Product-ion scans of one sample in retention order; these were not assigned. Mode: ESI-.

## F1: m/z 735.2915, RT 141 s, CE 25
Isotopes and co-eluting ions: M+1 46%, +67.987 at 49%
{"peak_mz": [152.994,241.010,283.263,315.046,419.256,599.212,599.317],
 "y": [87,83,93,66,42,65,1000]}

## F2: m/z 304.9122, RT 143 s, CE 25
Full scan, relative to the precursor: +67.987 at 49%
{"peak_mz": [146.959,174.954],
 "y": [158,1000]}

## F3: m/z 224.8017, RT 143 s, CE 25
{"peak_mz": [126.903,224.801],
 "y": [62,1000]}

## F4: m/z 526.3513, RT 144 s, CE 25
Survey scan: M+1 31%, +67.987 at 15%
{"peak_mz": [226.798,439.269,466.251,466.327],
 "y": [55,43,41,1000]}

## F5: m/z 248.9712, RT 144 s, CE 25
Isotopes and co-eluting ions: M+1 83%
{"peak_mz": [112.984,180.910,198.920,227.282,248.971],
 "y": [501,514,24,24,1000]}

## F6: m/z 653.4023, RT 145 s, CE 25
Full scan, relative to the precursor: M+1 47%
{"peak_mz": [257.153,277.178,312.938,333.393,653.402],
 "y": [76,60,33,19,1000]}

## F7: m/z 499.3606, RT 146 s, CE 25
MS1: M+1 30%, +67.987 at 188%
{"peak_mz": [125.095,174.954,187.096,211.847,228.279,243.122,255.231,261.132,288.194,294.888,499.364],
 "y": [955,73,471,64,128,390,1000,543,75,233,500]}

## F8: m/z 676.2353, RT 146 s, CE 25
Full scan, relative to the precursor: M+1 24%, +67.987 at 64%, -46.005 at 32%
{"peak_mz": [83.978,110.974,112.984,118.923,130.145,180.971,235.977,236.947,279.988,297.998,304.931,325.993,357.202,365.988,411.204,562.243,630.230],
 "y": [40,67,1000,50,43,61,43,78,64,103,56,152,48,86,135,752,141]}

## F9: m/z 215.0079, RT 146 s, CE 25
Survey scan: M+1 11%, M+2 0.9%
{"peak_mz": [214.958,215.008,215.047,215.056,215.127],
 "y": [6,1000,7,7,6]}

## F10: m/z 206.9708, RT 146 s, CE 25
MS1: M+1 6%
{"peak_mz": [118.991,162.981,206.971],
 "y": [147,1000,414]}

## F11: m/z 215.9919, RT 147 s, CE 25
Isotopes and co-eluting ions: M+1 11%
{"peak_mz": [144.007,215.993],
 "y": [23,1000]}

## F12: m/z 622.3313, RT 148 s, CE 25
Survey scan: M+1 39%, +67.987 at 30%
{"peak_mz": [112.984,188.928,485.293,579.131],
 "y": [1000,90,100,130]}

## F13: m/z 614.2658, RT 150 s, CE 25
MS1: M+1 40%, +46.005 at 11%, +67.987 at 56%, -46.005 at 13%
{"peak_mz": [77.898,152.994,196.036,226.994,281.246,349.961,478.291,500.266,546.276],
 "y": [47,105,72,148,542,61,1000,73,478]}

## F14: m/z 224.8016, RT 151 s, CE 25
{"peak_mz": [126.903,224.801],
 "y": [60,1000]}

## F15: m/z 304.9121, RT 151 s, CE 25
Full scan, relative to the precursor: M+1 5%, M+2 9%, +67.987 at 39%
{"peak_mz": [146.959,174.954],
 "y": [171,1000]}

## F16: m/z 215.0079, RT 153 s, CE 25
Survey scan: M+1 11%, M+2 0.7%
{"peak_mz": [214.958,215.008,215.047,215.056,215.127],
 "y": [7,1000,6,7,6]}

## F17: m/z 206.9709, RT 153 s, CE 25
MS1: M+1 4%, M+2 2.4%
{"peak_mz": [118.991,162.981,206.971],
 "y": [141,1000,446]}

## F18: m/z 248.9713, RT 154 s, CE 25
{"peak_mz": [112.984,180.910,198.921,248.971],
 "y": [917,999,61,1000]}

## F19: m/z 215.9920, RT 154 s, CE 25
{"peak_mz": [144.007,215.992],
 "y": [23,1000]}

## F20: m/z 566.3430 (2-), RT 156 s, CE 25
{"peak_mz": [98.254,110.202,159.784,174.954,230.226,281.246,506.322,522.227,550.721,697.105,805.995],
 "y": [47,45,45,51,60,735,1000,97,48,47,54]}

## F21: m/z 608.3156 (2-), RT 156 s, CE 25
{"peak_mz": [80.340,86.393,87.646,112.984,156.810,227.694,298.000,301.553,413.784,562.243,738.486],
 "y": [63,59,68,1000,62,127,97,97,75,374,69]}

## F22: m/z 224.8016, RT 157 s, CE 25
{"peak_mz": [126.903,224.802],
 "y": [60,1000]}

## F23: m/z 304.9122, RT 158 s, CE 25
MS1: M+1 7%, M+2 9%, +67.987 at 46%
{"peak_mz": [146.959,174.954,304.912],
 "y": [172,1000,43]}

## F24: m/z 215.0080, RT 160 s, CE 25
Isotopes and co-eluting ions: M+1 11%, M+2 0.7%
{"peak_mz": [214.969,215.008,215.047,215.057,215.126],
 "y": [6,1000,5,9,6]}

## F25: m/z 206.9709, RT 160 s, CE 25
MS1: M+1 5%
{"peak_mz": [118.991,162.981,206.971],
 "y": [147,1000,444]}

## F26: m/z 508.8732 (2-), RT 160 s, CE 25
{"peak_mz": [174.954,283.262,304.912],
 "y": [67,1000,392]}

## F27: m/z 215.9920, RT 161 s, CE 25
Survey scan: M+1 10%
{"peak_mz": [144.007,215.991],
 "y": [20,1000]}

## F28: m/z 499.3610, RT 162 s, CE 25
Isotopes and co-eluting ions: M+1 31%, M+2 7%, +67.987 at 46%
{"peak_mz": [100.976,125.095,168.025,174.955,187.095,227.160,243.122,255.231,261.133,278.913,294.887,353.666,362.876,431.174,499.365],
 "y": [54,1000,72,98,406,187,379,880,468,99,330,66,89,75,406]}

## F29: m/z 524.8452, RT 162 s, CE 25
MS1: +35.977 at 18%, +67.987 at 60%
{"peak_mz": [78.957,152.994,174.954,229.060,230.751,242.943,276.893,283.241,304.912,310.869,320.883,327.230,437.264,447.175],
 "y": [81,1000,808,54,70,89,113,157,132,155,292,278,937,59]}

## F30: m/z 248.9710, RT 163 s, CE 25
{"peak_mz": [112.984,152.916,180.910,198.921,248.971],
 "y": [708,34,782,47,1000]}

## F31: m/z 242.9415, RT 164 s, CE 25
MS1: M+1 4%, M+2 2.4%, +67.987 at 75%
{"peak_mz": [146.959,174.954],
 "y": [259,1000]}

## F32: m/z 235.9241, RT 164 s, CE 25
{"peak_mz": [77.131,78.175,87.924,98.254,99.871,103.918,123.945,146.937,151.025,168.026,190.926,226.756,226.781,235.924],
 "y": [85,89,221,110,94,1000,178,206,109,792,285,154,147,119]}

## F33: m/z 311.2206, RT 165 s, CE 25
{"peak_mz": [146.959,174.954,282.873,293.211,311.221],
 "y": [91,1000,67,61,200]}

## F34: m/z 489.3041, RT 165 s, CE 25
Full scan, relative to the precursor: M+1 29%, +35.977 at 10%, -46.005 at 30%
{"peak_mz": [210.947,216.942,228.959,243.111,281.248,283.109,284.929,295.264,342.242,352.851,437.658,461.174,489.303],
 "y": [224,207,190,206,258,143,168,283,211,167,106,340,1000]}

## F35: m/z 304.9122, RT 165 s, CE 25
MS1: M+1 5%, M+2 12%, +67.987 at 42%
{"peak_mz": [146.959,158.977,174.954,304.912],
 "y": [157,42,1000,45]}

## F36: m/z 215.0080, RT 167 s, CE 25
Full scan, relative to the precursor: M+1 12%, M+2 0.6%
{"peak_mz": [214.960,214.969,215.008,215.047,215.057,215.125],
 "y": [6,6,1000,5,8,6]}

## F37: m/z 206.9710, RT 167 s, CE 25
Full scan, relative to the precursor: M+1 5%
{"peak_mz": [118.991,162.981,206.971],
 "y": [159,1000,447]}

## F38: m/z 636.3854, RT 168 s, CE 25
{"peak_mz": [112.984,113.023,145.049,171.100,172.104,283.262,461.753,508.336,577.309,636.390],
 "y": [1000,376,356,100,50,334,42,72,51,111]}

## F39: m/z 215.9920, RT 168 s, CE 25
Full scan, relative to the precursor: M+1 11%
{"peak_mz": [144.007,215.992],
 "y": [21,1000]}

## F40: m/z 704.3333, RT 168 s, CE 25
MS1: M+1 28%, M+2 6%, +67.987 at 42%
{"peak_mz": [112.984,180.971],
 "y": [1000,74]}

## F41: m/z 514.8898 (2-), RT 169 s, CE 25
{"peak_mz": [97.360,112.755,126.205,137.721,144.877,174.954,209.680,230.440,242.942,291.965,307.231,310.867,310.931,378.856,541.823,722.912],
 "y": [132,123,126,126,153,943,123,151,1000,124,131,809,300,674,142,133]}

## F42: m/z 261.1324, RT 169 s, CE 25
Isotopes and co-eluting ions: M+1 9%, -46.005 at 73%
{"peak_mz": [125.095,126.903,146.921,187.096,214.924,261.132],
 "y": [365,60,43,1000,185,472]}

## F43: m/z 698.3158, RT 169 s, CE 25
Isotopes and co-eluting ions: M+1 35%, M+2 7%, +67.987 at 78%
{"peak_mz": [146.959,174.954],
 "y": [211,1000]}

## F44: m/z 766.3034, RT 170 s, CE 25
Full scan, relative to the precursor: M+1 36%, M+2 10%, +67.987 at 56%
{"peak_mz": [146.959,174.954,242.942],
 "y": [69,1000,107]}

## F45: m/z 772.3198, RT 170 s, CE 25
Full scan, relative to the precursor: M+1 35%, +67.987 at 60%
{"peak_mz": [112.984,180.911,180.971,227.272,248.898,248.958],
 "y": [1000,48,98,43,162,72]}

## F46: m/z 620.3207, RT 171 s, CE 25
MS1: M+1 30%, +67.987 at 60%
{"peak_mz": [96.958,301.548],
 "y": [1000,104]}

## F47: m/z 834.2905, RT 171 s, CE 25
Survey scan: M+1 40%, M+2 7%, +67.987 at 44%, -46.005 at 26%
{"peak_mz": [146.959,174.954,226.961,242.941,549.212],
 "y": [53,1000,57,420,51]}

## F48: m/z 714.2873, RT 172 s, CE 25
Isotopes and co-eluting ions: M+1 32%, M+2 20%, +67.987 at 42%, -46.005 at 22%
{"peak_mz": [102.947,146.937,168.037,190.927,226.772,245.768,314.010,342.002,343.003,564.272,608.264,609.266,654.263,705.218],
 "y": [388,1000,68,492,231,69,112,209,84,260,506,152,209,76]}

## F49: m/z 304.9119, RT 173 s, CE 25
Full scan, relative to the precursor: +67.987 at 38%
{"peak_mz": [146.959,158.977,174.954],
 "y": [156,45,1000]}

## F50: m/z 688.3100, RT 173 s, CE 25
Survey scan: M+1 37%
{"peak_mz": [96.958,164.926,164.946],
 "y": [1000,212,511]}

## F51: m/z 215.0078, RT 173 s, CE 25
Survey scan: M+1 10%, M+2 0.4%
{"peak_mz": [215.008,215.047,215.057,215.126],
 "y": [1000,6,9,8]}

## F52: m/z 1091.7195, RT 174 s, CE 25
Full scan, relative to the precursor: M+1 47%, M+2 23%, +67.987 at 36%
{"peak_mz": [283.262,508.337,568.358],
 "y": [421,1000,58]}

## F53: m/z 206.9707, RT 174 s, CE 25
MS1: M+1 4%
{"peak_mz": [118.991,162.981,206.971],
 "y": [154,1000,440]}

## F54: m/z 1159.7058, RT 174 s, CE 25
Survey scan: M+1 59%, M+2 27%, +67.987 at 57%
{"peak_mz": [112.984,283.262,508.338],
 "y": [1000,77,220]}

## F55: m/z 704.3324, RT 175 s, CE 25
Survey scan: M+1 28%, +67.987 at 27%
{"peak_mz": [112.984,180.971],
 "y": [1000,84]}

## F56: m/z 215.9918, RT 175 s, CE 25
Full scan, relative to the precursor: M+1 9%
{"peak_mz": [144.007,215.991],
 "y": [20,1000]}

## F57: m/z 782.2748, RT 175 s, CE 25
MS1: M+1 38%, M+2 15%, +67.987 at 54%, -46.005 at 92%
{"peak_mz": [106.130,110.918,112.984,146.937,158.977,174.953,187.231,190.926,202.075,229.766,608.259,654.261],
 "y": [150,177,997,192,230,1000,150,250,134,179,184,175]}

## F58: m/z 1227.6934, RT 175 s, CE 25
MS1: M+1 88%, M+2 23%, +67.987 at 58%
{"peak_mz": [112.984,180.971,508.335],
 "y": [1000,122,94]}

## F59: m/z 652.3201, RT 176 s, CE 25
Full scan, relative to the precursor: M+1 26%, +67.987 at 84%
{"peak_mz": [101.022,128.958,139.073,144.874,168.023,283.263,313.166,508.338,573.966],
 "y": [346,943,328,385,369,617,321,1000,319]}

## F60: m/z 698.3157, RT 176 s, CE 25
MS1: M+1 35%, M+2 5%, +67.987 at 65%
{"peak_mz": [146.959,174.954],
 "y": [235,1000]}

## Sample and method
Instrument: Thermo Q Exactive Plus Orbitrap
Sample: method: negative mode, reversed phase C18; run type: pooled QC; chromatography: Reversed phase; ACQUITY UPLC CSH C18 (100 x 2.1mm,1.7um); material: Liver
Title: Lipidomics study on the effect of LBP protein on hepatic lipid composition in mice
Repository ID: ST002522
